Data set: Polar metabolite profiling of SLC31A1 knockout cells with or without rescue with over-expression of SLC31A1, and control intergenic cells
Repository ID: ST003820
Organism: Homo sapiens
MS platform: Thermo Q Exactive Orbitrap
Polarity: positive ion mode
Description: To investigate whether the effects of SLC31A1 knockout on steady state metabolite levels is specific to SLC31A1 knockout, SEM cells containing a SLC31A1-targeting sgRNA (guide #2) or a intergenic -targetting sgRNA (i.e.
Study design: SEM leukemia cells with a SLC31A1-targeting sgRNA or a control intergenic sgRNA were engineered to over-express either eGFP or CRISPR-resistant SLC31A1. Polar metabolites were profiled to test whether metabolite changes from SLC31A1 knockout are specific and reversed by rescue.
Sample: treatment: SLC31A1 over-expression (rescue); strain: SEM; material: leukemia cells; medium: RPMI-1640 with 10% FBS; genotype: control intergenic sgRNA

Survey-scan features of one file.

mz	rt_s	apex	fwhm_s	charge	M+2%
145.097	235	1.1e6	8	-	-
130.097	235	1.1e6	14	-	-
191.093	235	1.0e6	6	-	-
205.108	235	1.0e6	6	-	-
207.124	235	9.8e5	6	-	-
202.108	235	9.4e5	6	-	-
178.109	235	9.3e5	14	-	-
176.093	235	8.8e5	6	-	-
144.078	235	8.6e5	14	-	-
124.051	235	8.5e5	10	-	-
211.119	235	7.7e5	17	-	-
129.102	235	7.3e5	13	-	-
134.071	235	7.3e5	6	-	-
207.088	235	7.1e5	6	-	-
188.093	235	7.1e5	10	-	-
294.054	235	7.0e5	6	-	-
200.103	235	6.4e5	13	-	-
108.056	235	6.3e5	8	-	-
234.098	235	5.9e5	5	-	-
192.088	235	5.5e5	19	-	-
192.125	235	5.2e5	21	-	-
251.114	235	4.8e5	37	-	-
162.103	235	4.8e5	10	-	-
193.072	235	3.9e5	21	-	-
192.077	235	3.8e5	14	-	-
196.072	235	3.6e5	27	-	-
195.076	235	3.5e5	38	-	-
229.119	235	3.4e5	6	-	-
189.087	235	3.3e5	8	-	-
238.082	235	3.2e5	14	-	-
243.098	235	3.0e5	56	-	-
307.050	235	2.9e5	27	-	-
369.003	235	2.8e5	51	-	-
165.066	235	2.7e5	11	-	-
216.087	235	2.4e5	30	-	-
309.127	236	6.9e5	65	-	-
625.077	236	2.4e5	25	-	-
150.076	238	1.7e6	32	-	-
150.112	240	1.8e6	14	-	-
157.097	240	1.7e6	38	-	-
